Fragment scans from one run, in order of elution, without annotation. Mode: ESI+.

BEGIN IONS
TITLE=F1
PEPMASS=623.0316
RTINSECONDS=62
540.0050 100
623.0315 99
477.9887 39
558.0167 30
475.9931 23
393.9693 20
455.9874 18
415.9720 13
413.9750 13
541.0090 12
END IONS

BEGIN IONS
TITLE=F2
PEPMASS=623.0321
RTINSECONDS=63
623.0322 100
540.0066 98
477.9893 41
558.0162 36
393.9692 26
475.9933 24
455.9865 19
413.9758 15
415.9722 14
541.0083 13
END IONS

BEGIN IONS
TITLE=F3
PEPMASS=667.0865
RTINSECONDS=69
622.0291 100
623.0350 19
540.0057 10
558.0178 4
624.0284 3
477.9912 3
413.9735 1
415.9582 1
621.9241 1
END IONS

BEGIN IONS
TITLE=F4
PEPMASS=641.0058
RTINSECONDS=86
602.0364 100
139.0350 43
317.0513 41
214.1372 39
266.9301 35
530.1463 35
389.2134 32
325.1553 31
372.0617 29
353.0032 28
END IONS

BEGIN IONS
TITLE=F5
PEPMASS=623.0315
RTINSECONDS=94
540.0061 100
623.0327 91
477.9886 41
558.0167 34
393.9708 25
455.9878 22
475.9940 22
415.9720 15
413.9752 15
331.9522 13
END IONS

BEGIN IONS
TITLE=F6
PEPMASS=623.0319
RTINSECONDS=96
540.0050 100
623.0311 89
477.9893 37
558.0160 35
393.9689 24
475.9935 23
455.9865 18
413.9761 15
415.9709 14
541.0077 13
END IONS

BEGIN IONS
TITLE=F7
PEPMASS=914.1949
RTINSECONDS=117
293.1724 100
293.0957 19
644.0026 18
294.1769 12
293.1222 9
295.1907 8
293.2527 5
294.0977 5
291.1613 5
645.0208 5
END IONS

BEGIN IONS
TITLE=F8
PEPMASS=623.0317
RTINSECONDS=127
540.0065 100
623.0325 93
477.9884 43
558.0169 37
393.9706 25
475.9932 23
455.9866 19
415.9734 17
413.9763 15
331.9521 13
END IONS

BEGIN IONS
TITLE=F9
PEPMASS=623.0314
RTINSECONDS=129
540.0062 100
623.0314 94
477.9899 38
558.0164 35
475.9934 26
393.9704 24
455.9881 19
413.9773 14
415.9736 14
541.0107 14
END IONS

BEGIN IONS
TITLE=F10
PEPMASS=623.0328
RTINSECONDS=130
540.0061 100
623.0330 92
477.9894 44
558.0172 33
393.9714 26
475.9939 25
455.9873 21
413.9758 17
415.9718 17
331.9538 14
END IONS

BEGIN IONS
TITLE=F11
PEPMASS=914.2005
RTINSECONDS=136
293.1712 100
644.0092 36
291.1554 27
294.1795 11
295.1827 6
341.1971 6
645.0105 5
292.1500 5
256.0687 5
387.0888 4
END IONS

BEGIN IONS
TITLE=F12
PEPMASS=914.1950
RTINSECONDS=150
293.1698 100
644.0119 19
291.1503 13
294.1707 11
645.0051 7
292.1536 3
646.0209 3
295.1747 3
296.1897 3
146.0667 3
END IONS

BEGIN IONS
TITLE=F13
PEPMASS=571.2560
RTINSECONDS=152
301.0729 100
293.1727 70
302.0703 12
294.1801 11
303.0686 5
295.0811 5
295.1093 4
306.0360 4
294.1451 3
332.1656 3
END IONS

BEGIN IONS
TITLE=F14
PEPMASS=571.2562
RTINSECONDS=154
301.0721 100
293.1711 90
302.0740 14
294.1761 13
213.1241 9
303.0665 6
291.1201 3
295.1757 3
310.1781 3
226.0233 3
END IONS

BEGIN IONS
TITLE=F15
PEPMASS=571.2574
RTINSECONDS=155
301.0696 100
293.1730 62
302.0730 27
291.1557 20
213.1256 7
294.1694 7
301.1448 5
226.0253 5
252.0334 5
360.0880 5
END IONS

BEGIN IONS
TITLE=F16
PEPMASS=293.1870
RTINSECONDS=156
202.1070 100
102.0908 33
123.1180 16
145.0477 12
203.1080 10
95.0850 5
162.0758 4
124.1230 4
291.1597 4
228.1313 4
END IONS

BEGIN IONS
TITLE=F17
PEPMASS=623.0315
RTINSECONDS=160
540.0050 100
623.0328 86
477.9887 35
558.0162 32
475.9936 23
455.9873 21
393.9689 21
415.9719 15
413.9759 15
541.0092 13
END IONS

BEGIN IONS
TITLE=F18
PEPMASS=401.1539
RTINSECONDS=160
224.0560 100
209.1262 80
192.0648 68
144.0995 61
220.0942 36
383.1409 17
181.1359 16
144.0766 11
242.0631 11
220.0573 9
END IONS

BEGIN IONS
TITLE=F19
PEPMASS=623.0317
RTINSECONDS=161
540.0065 100
623.0321 90
477.9895 38
558.0157 31
393.9705 24
475.9922 23
455.9871 20
413.9764 17
415.9710 15
331.9525 12
END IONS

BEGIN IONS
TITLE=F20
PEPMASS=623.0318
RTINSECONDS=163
540.0061 100
623.0322 91
477.9884 42
558.0166 37
475.9928 24
393.9713 22
455.9879 22
413.9758 16
415.9736 16
331.9522 13
END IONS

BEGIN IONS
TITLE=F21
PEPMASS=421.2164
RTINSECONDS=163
262.1280 100
144.1012 52
263.1345 13
220.0934 11
331.2096 9
244.1201 9
401.1493 9
178.0492 8
168.0635 7
337.2019 7
END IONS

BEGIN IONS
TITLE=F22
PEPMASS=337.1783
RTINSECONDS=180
144.1016 100
220.0958 14
145.1053 10
144.0771 6
221.1013 5
319.1484 4
105.0732 4
191.1060 4
279.1111 4
243.1824 4
END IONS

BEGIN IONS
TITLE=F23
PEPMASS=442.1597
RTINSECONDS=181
166.0498 100
186.0906 73
204.0662 35
187.0918 11
213.1258 11
232.0585 11
167.0538 9
352.1338 6
379.1241 6
247.0476 6
END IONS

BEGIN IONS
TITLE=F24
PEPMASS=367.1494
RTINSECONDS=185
208.0598 100
190.0508 23
218.0400 12
209.0630 10
178.0512 6
151.0372 4
248.1126 4
187.1127 3
220.1066 3
159.1174 3
END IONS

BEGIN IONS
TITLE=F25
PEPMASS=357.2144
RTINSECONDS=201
216.1216 100
202.1063 59
355.0957 25
159.0630 21
324.2162 14
329.1119 14
115.0410 13
145.0489 11
345.1092 10
227.1357 10
END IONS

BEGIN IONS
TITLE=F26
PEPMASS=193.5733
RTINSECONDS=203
182.0644 100
154.0334 62
173.0598 44
135.0452 42
177.0563 19
182.1916 15
97.0638 12
191.0303 12
163.0387 12
167.0779 11
END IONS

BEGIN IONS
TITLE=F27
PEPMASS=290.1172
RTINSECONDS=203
236.0547 100
242.0524 38
290.1168 26
271.0894 25
233.0467 23
262.0845 23
243.0580 10
234.0551 5
282.0934 5
237.0615 4
END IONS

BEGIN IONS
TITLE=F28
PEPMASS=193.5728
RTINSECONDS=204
135.0411 100
105.0669 37
117.0554 34
174.1511 34
107.9624 29
173.0624 29
151.1396 27
182.0611 27
135.1010 25
165.0454 25
END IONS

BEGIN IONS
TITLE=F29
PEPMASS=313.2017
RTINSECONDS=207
146.1161 100
100.1131 62
147.1223 29
228.1486 24
178.1555 22
226.0896 19
190.0487 17
177.1080 15
202.1074 15
159.0806 14
END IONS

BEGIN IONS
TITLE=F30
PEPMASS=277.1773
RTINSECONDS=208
178.0504 100
234.1163 84
166.0504 50
190.0520 9
186.9945 9
149.0933 8
216.1331 7
145.1026 7
225.0814 7
185.1328 6
END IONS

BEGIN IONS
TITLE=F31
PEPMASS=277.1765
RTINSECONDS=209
277.1775 100
234.1135 52
178.0499 49
166.0513 18
167.0729 7
145.0651 7
123.0446 6
159.1202 6
192.0659 5
205.1241 4
END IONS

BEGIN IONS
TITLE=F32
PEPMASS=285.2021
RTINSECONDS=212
285.2020 100
185.0708 43
213.0647 35
202.1086 28
186.0703 26
145.0509 20
216.1383 16
145.1007 15
187.0763 13
227.1381 13
END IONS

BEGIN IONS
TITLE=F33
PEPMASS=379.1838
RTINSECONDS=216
220.0957 100
234.1095 30
178.0488 20
166.0490 12
221.1002 6
222.0797 4
377.1921 4
204.0643 4
235.1169 3
213.1234 2
END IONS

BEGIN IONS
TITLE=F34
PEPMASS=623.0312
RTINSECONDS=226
540.0052 100
623.0322 94
477.9889 40
558.0174 33
393.9700 23
475.9927 20
455.9859 18
415.9735 16
413.9752 14
331.9531 13
END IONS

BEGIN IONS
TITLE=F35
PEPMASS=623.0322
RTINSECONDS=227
540.0060 100
623.0314 92
477.9893 44
558.0163 34
475.9939 26
393.9696 24
455.9877 21
415.9718 16
413.9756 16
331.9542 14
END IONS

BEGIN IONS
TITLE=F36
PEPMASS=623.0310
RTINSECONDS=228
540.0052 100
623.0310 93
477.9881 44
558.0159 33
475.9923 23
393.9695 20
455.9855 20
413.9770 15
415.9687 14
331.9522 13
END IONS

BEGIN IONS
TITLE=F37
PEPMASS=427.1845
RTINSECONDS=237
266.0810 100
234.1123 72
178.0484 26
267.0867 24
235.1136 20
192.0652 18
278.1038 8
120.0780 7
202.1071 7
287.1987 6
END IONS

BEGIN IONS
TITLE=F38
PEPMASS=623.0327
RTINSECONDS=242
540.0057 100
623.0311 93
268.0961 60
213.1228 57
477.9886 41
558.0173 33
393.9704 22
455.9874 21
475.9923 20
296.0911 15
END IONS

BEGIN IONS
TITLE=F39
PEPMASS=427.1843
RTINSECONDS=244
268.0956 100
287.2005 16
269.1004 15
334.2370 13
259.2060 9
362.2279 7
241.1965 7
305.2090 7
161.1303 5
277.2162 5
END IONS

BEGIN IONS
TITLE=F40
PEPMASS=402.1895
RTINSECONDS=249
299.1638 100
241.0957 44
145.0642 42
299.1238 24
281.1526 19
300.1660 19
253.1594 18
327.1531 14
163.0474 13
147.0793 10
END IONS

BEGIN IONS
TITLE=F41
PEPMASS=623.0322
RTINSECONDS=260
623.0325 100
540.0054 100
477.9899 37
558.0171 34
475.9917 24
393.9712 22
455.9888 21
413.9760 16
415.9728 14
541.0070 13
END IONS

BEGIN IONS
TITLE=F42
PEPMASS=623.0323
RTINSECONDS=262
623.0318 100
540.0057 98
477.9881 36
558.0170 33
393.9696 20
475.9944 20
455.9872 16
413.9754 13
415.9716 12
541.0069 11
END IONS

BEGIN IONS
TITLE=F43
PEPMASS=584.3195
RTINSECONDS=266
184.0730 100
104.1060 16
424.2069 10
312.1204 8
185.0769 6
422.2225 5
105.1094 3
256.0925 3
450.2230 3
222.0863 3
END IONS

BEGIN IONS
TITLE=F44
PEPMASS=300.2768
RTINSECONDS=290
298.2744 100
140.1434 22
209.1525 10
298.3379 9
280.2628 6
235.1648 6
281.2696 6
112.0740 5
221.2271 4
275.2549 4
END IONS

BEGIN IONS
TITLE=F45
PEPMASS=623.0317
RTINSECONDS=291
540.0040 100
623.0304 81
477.9875 38
558.0145 30
475.9939 22
393.9687 22
455.9859 19
415.9723 14
413.9749 13
331.9524 12
END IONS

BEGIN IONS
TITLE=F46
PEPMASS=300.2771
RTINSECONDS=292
298.2716 100
140.1419 33
209.1506 17
109.1011 14
213.1289 9
298.3145 9
254.1540 9
298.3461 8
280.2578 7
229.0762 7
END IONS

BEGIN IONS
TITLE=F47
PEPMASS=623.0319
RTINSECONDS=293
540.0056 100
623.0313 100
477.9881 39
558.0155 32
393.9715 22
475.9922 22
455.9857 18
415.9715 15
413.9766 14
541.0085 13
END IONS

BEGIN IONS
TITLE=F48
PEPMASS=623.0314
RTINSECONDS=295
623.0317 100
540.0051 98
477.9882 45
558.0158 36
475.9932 24
455.9862 22
393.9697 22
413.9769 16
415.9723 14
331.9538 12
END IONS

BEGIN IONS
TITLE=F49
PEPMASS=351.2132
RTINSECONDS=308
263.1244 100
264.1289 16
191.1067 9
147.1163 9
180.1385 9
135.1227 8
163.0319 8
133.0949 8
205.0530 7
165.0494 7
END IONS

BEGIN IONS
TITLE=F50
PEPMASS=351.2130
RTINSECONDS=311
207.0979 100
163.1109 10
205.1198 10
208.1004 9
263.1189 8
222.1225 7
223.1239 7
291.1561 6
277.1367 6
349.1938 5
END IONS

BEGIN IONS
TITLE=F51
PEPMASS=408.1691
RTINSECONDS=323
149.0597 100
259.0465 33
315.1098 27
121.0289 22
167.0698 21
217.0842 20
287.0761 14
150.0643 13
297.1007 12
295.0834 7
END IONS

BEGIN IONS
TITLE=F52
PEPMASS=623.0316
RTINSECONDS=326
540.0064 100
623.0313 96
477.9892 34
558.0175 32
393.9713 24
475.9940 19
455.9863 16
413.9772 15
415.9714 14
541.0116 11
END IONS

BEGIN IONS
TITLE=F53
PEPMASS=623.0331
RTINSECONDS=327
540.0042 100
623.0317 99
477.9883 38
558.0159 28
393.9698 23
475.9919 21
455.9860 18
413.9752 12
415.9729 12
541.0103 10
END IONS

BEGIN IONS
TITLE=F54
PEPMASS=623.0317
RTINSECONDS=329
540.0051 100
623.0320 92
477.9893 40
558.0154 35
455.9872 23
475.9930 23
393.9696 21
413.9746 14
415.9733 14
331.9536 11
END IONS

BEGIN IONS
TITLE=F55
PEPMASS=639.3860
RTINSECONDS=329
331.1861 100
332.1896 24
335.2165 12
318.2986 7
333.1891 7
337.2360 6
261.1079 6
331.1025 5
128.1070 5
467.7554 5
END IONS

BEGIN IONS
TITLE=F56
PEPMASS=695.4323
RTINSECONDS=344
351.2094 100
195.0982 86
207.0977 45
361.2345 42
184.0722 37
223.0957 37
349.1978 30
237.1099 29
367.2022 24
280.2961 23
END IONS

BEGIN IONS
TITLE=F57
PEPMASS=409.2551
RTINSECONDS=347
321.1655 100
169.0464 30
322.1693 22
280.1587 14
293.1750 11
156.0386 10
183.0609 9
281.1447 9
225.1077 9
239.1237 8
END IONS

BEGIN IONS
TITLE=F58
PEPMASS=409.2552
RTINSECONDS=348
281.1337 100
169.0468 32
280.1651 12
225.1105 11
321.1640 9
282.1405 9
113.0182 6
223.1265 6
156.0417 5
183.0601 4
END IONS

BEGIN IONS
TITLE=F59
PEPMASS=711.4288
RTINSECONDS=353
367.2079 100
251.1249 50
221.1151 46
195.0985 45
233.1145 24
279.1206 20
368.2138 18
191.1046 13
207.0980 12
222.1202 12
END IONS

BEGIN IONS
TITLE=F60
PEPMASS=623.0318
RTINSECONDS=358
540.0053 100
623.0314 94
477.9889 41
558.0158 33
475.9918 23
393.9691 22
455.9854 17
413.9755 15
415.9709 13
541.0071 12
END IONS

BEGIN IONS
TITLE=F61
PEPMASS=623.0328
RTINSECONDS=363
540.0049 100
623.0310 91
477.9875 34
558.0161 28
475.9934 24
393.9675 23
455.9853 19
413.9769 14
415.9705 13
541.0062 11
END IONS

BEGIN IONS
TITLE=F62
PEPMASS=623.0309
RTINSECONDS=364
623.0315 100
540.0046 94
477.9893 39
558.0154 36
475.9921 24
393.9689 24
455.9871 21
413.9736 14
415.9709 13
541.0096 13
END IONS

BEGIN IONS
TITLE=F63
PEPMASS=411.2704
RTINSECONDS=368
281.1350 100
282.1371 22
169.0467 18
255.2302 12
156.0403 10
312.2930 9
225.1100 6
283.1404 6
113.0212 5
183.0613 5
END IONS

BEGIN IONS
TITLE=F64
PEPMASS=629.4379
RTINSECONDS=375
317.2072 100
247.1301 24
318.2110 23
335.2182 10
207.0979 9
351.1844 5
369.1926 3
319.2148 3
248.1296 3
336.2205 2
END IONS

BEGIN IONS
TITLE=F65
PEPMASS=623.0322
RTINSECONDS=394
623.0309 100
540.0043 96
477.9879 37
558.0165 27
455.9856 23
393.9698 22
475.9917 20
413.9740 15
415.9727 15
331.9521 13
END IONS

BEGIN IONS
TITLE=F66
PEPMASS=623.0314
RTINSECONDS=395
623.0349 100
540.0067 95
477.9895 42
558.0185 32
393.9715 24
475.9943 23
455.9876 20
413.9768 18
415.9713 15
541.0098 14
END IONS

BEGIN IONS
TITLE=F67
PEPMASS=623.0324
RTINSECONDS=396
540.0059 100
623.0323 89
477.9889 37
558.0156 34
475.9944 24
455.9886 24
393.9711 23
413.9773 15
415.9706 15
331.9530 12
END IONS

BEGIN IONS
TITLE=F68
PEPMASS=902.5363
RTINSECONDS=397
184.0736 100
902.5355 46
772.3992 29
429.2222 25
843.4609 22
713.3306 21
553.2264 21
571.3266 18
679.3306 15
391.2424 15
END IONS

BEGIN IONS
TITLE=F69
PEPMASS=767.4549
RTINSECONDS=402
447.2337 100
461.2499 95
607.3463 71
767.4558 49
573.3387 45
445.2554 32
389.2263 31
207.1000 29
621.3641 27
263.1219 25
END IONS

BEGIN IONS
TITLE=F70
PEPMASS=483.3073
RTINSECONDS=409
481.2891 100
465.2933 26
483.3093 23
163.0725 18
466.3026 17
480.5451 13
325.2082 11
175.1128 10
375.1832 9
157.0946 8
END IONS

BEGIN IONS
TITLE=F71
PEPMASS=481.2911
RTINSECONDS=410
481.2933 100
223.0601 12
299.0655 12
133.1029 10
209.0350 8
143.0843 7
173.1293 7
149.0960 6
354.1977 6
281.0586 6
END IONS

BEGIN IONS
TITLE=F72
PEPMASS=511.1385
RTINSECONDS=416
423.0854 100
467.1136 81
468.1143 29
424.0883 28
508.5821 27
511.1392 15
509.5860 14
469.1251 7
425.1014 7
465.0983 4
END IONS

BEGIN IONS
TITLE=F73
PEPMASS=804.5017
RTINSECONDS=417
184.0722 100
595.4711 19
352.1493 14
465.2952 13
180.1361 9
596.4730 8
612.4706 7
264.1292 6
173.1231 6
317.2473 6
END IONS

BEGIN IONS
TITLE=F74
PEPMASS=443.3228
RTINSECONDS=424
201.1272 100
215.1390 89
107.0862 85
173.1344 73
191.1096 71
205.0841 65
185.1304 64
175.1096 63
225.1637 58
133.0983 56
END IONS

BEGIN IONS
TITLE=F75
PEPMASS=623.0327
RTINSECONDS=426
623.0300 100
540.0057 97
477.9891 44
558.0161 37
475.9923 24
393.9700 21
455.9864 16
413.9782 14
541.0076 13
331.9492 13
END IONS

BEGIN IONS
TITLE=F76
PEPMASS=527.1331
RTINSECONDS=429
483.1083 100
527.1327 36
484.1116 29
439.0799 22
411.0862 15
440.0863 11
485.1173 10
457.1286 6
441.0922 6
412.0950 5
END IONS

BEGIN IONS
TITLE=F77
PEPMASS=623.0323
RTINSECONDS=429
623.0341 100
540.0065 97
477.9897 43
558.0166 28
455.9876 19
393.9696 18
475.9942 16
415.9715 12
413.9761 11
541.0126 10
END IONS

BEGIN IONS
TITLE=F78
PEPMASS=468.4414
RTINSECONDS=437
368.3508 100
311.2931 82
468.4413 42
369.3547 36
312.2949 20
328.3221 15
466.2979 13
102.0911 11
465.2982 9
329.3245 5
END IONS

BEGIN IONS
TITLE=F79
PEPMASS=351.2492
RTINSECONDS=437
221.1142 100
223.1206 15
222.1165 12
107.0897 8
135.0791 8
310.2780 8
230.1420 7
133.1084 7
207.1803 7
258.1787 7
END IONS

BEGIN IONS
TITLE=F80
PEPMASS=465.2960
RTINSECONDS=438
465.2962 100
368.3517 55
311.2938 40
328.3242 5
107.0876 4
369.3495 4
128.1052 3
123.1182 3
110.0890 3
412.3780 3
END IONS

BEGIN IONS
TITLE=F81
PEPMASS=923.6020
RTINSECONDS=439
481.2936 100
482.2951 34
922.0129 16
483.2969 8
283.0204 7
465.2956 6
921.5414 4
466.2983 4
355.2267 4
184.0708 3
END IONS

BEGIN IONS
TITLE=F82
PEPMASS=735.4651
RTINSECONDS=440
647.3753 100
447.2349 76
487.2669 74
463.2648 53
501.2802 53
391.2433 48
184.0722 47
333.2054 40
648.3763 39
263.1263 38
END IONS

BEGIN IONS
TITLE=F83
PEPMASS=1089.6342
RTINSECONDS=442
1089.6354 100
666.6362 69
932.5471 25
627.3585 24
1055.6292 22
695.3829 21
1087.6476 21
629.3625 20
931.5546 19
755.4255 19
END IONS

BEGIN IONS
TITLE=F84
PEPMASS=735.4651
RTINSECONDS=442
487.2673 100
575.3519 98
335.2192 90
423.2347 86
647.3786 75
447.2316 73
407.2394 71
435.2343 69
263.1260 63
557.3436 62
END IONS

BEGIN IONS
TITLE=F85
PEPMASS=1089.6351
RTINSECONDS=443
1089.6362 100
666.6436 83
931.5321 35
667.6448 25
443.2350 23
573.3423 22
897.5396 21
1056.6239 21
627.3539 20
613.3237 20
END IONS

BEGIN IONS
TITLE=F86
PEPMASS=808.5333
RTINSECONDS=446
184.0730 100
599.5029 30
180.1381 25
352.1521 23
600.5062 17
337.2729 12
278.1133 12
491.3723 11
614.3772 8
296.1268 7
END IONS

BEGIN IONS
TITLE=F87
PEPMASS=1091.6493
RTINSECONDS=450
1091.6478 100
933.5544 43
666.6353 37
1089.6360 31
934.5601 25
773.4448 21
429.2258 19
1045.6147 19
774.4446 18
787.4612 18
END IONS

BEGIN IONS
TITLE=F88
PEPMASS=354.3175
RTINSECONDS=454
352.3929 100
117.0737 77
338.3716 69
97.1034 61
149.1003 44
99.0599 42
336.3245 40
184.0706 34
118.0739 33
186.2233 32
END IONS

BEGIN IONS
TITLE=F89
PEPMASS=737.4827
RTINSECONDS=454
737.4799 100
184.0728 65
577.3710 62
423.2333 60
207.0973 46
407.2376 40
223.1311 37
263.1250 37
573.3425 36
435.2334 35
END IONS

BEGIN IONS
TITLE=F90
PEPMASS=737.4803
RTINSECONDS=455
737.4797 100
423.2352 87
577.3727 87
263.1258 65
407.2383 63
435.2352 60
335.1434 53
607.3416 53
447.2352 52
405.2238 50
END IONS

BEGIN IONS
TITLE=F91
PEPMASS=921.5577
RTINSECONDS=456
589.3344 100
603.3517 92
207.0999 66
587.3480 66
573.3381 64
265.1399 63
683.4470 62
921.5544 59
531.3325 59
605.3489 57
END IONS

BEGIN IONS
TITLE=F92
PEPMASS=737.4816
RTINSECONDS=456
447.2352 100
461.2530 38
577.3709 27
737.4852 26
573.3393 26
607.3440 25
448.2373 25
184.0730 23
263.1262 21
335.1440 19
END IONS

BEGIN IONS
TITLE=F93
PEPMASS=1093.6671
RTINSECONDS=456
1093.6692 100
1091.6504 29
933.5604 16
641.3591 10
1059.6593 10
1005.5692 10
1090.6459 10
934.5663 10
603.3463 9
1089.6367 9
END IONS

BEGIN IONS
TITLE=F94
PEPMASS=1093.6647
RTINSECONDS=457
1093.6637 100
1059.6619 13
933.5598 13
1005.5760 12
333.2008 11
1091.6494 10
934.5507 10
603.3479 8
587.3549 7
405.2232 7
END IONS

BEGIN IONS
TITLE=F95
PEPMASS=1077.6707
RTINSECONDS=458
1077.6713 100
1075.6636 19
917.5500 11
931.5864 11
333.2039 11
731.4336 10
797.4932 9
727.4372 8
555.3347 8
769.4489 8
END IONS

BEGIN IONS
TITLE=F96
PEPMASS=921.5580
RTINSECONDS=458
333.2021 100
573.3361 94
477.2417 84
536.6086 79
683.4524 76
921.5599 75
715.4365 74
531.3281 68
559.3152 67
587.3445 64
END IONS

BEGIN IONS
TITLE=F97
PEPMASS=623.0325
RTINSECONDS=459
540.0055 100
623.0316 93
477.9881 40
558.0135 29
475.9914 28
393.9702 26
455.9847 16
413.9773 14
415.9712 13
541.0073 12
END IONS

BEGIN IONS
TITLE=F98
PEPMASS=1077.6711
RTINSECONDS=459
1077.6737 100
917.5669 21
1075.6558 14
989.5801 14
931.5994 10
757.4595 10
918.5798 9
587.3533 9
771.4698 8
883.5517 7
END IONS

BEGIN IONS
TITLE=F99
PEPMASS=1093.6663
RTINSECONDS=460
1093.6631 100
933.5536 19
934.5569 12
1091.6497 8
947.5681 8
931.5763 7
1005.5763 6
787.4592 5
627.3519 5
899.5557 5
END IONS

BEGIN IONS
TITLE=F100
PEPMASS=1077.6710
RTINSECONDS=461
1077.6711 100
1075.6573 18
917.5629 16
918.5629 8
989.5842 8
1074.6437 5
915.5817 5
931.5835 5
990.5850 5
589.3365 5
END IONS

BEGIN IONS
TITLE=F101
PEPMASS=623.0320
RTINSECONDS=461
540.0059 100
623.0326 99
477.9885 41
558.0170 32
393.9699 22
455.9868 21
475.9956 21
413.9763 15
415.9712 14
541.0110 13
END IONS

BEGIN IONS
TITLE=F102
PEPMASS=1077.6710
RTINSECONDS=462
1077.6716 100
1075.6553 22
917.5637 21
918.5673 10
989.5815 9
771.4661 8
933.5573 8
915.5726 7
589.3361 7
931.5724 6
END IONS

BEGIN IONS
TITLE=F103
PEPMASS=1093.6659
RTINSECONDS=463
1093.6672 100
1091.6570 62
933.5538 26
1089.6301 20
601.3398 19
615.3431 17
577.3351 16
934.5589 15
1090.6273 15
587.3556 15
END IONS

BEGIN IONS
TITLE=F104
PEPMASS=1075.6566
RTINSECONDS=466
1075.6583 100
915.5592 34
1073.6395 17
916.5483 15
917.5701 14
627.3572 14
987.5684 14
589.3372 13
349.2006 13
433.2225 12
END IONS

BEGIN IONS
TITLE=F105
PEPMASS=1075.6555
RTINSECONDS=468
1075.6553 100
915.5470 20
1073.6417 17
916.5502 13
987.5725 11
755.4370 11
917.5522 10
769.4534 9
913.5699 9
929.5493 8
END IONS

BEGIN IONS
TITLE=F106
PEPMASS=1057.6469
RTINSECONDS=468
1057.6422 100
899.5577 68
629.3658 51
741.4480 49
742.4548 41
900.5556 35
811.4619 33
653.3691 33
812.4655 28
573.3328 27
END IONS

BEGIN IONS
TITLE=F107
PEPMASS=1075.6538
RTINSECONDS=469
1075.6598 100
1073.6393 58
589.3365 31
629.3621 30
769.4561 29
917.5689 26
915.5477 26
473.2527 26
903.5472 25
181.0468 25
END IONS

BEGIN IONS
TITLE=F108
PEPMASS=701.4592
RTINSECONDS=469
184.0728 100
575.3580 38
613.3744 14
463.2661 12
391.2464 11
303.1606 11
333.2060 10
211.0631 10
207.0969 10
263.1251 9
END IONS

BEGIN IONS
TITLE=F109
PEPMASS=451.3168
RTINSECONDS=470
451.3167 100
199.1137 3
132.0932 3
135.1208 3
184.0746 2
96.0879 2
228.2690 2
177.0910 2
209.1053 2
284.3197 2
END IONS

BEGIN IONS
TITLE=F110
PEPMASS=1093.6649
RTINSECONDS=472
1093.6686 100
1091.6506 77
933.5568 44
589.3348 33
801.4713 24
743.4672 23
727.4440 23
799.4598 21
921.5649 21
603.3576 20
END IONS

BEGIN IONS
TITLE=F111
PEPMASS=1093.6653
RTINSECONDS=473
1093.6639 100
1091.6442 54
933.5594 42
934.5595 31
615.3547 26
601.3381 24
613.3381 23
589.3336 23
773.4387 23
921.5598 21
END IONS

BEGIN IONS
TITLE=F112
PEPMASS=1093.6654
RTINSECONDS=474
1093.6617 100
1091.6538 74
933.5553 53
934.5630 36
921.5529 31
787.4575 26
589.3343 26
601.3280 25
615.3571 24
333.2000 23
END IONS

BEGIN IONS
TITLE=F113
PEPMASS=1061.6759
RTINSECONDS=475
1061.6774 100
1059.6584 48
901.5651 30
741.4528 22
902.5763 21
755.4686 20
973.5916 20
629.3707 18
557.3406 15
589.3333 14
END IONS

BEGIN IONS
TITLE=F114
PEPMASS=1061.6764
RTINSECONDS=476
1061.6759 100
1059.6567 45
901.5698 27
973.5858 20
741.4597 17
902.5726 17
971.5687 14
643.3868 13
1058.6449 13
899.5598 13
END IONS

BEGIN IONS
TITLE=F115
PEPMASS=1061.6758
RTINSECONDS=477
1061.6785 100
1059.6604 69
901.5638 26
973.5917 18
971.5739 18
902.5753 17
629.3633 15
755.4650 15
741.4515 13
813.4845 13
END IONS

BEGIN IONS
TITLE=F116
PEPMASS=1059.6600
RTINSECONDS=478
1059.6573 100
901.5706 33
971.5729 24
899.5612 21
813.4753 21
973.5833 21
972.5773 20
902.5659 17
1057.6451 17
629.3641 15
END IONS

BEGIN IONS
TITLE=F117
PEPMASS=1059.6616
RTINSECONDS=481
1059.6616 100
901.5702 54
589.3320 31
741.4523 27
971.5646 26
813.4735 23
1025.6511 22
629.3620 22
613.3416 21
667.3813 20
END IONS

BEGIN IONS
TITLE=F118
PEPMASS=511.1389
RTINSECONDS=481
508.5805 100
423.0859 51
467.1119 50
509.5838 47
424.0890 16
468.1146 14
511.1374 7
256.2999 5
425.0952 5
469.1167 4
END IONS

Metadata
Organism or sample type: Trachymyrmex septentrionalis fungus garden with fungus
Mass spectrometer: maXis
Study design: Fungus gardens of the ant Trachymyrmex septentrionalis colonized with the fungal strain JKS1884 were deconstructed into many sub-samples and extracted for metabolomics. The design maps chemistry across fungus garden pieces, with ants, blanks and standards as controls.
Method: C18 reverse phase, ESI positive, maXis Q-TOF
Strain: JKS1884
Material: fungus garden
Extract: dichloromethane-methanol 2:1
Study: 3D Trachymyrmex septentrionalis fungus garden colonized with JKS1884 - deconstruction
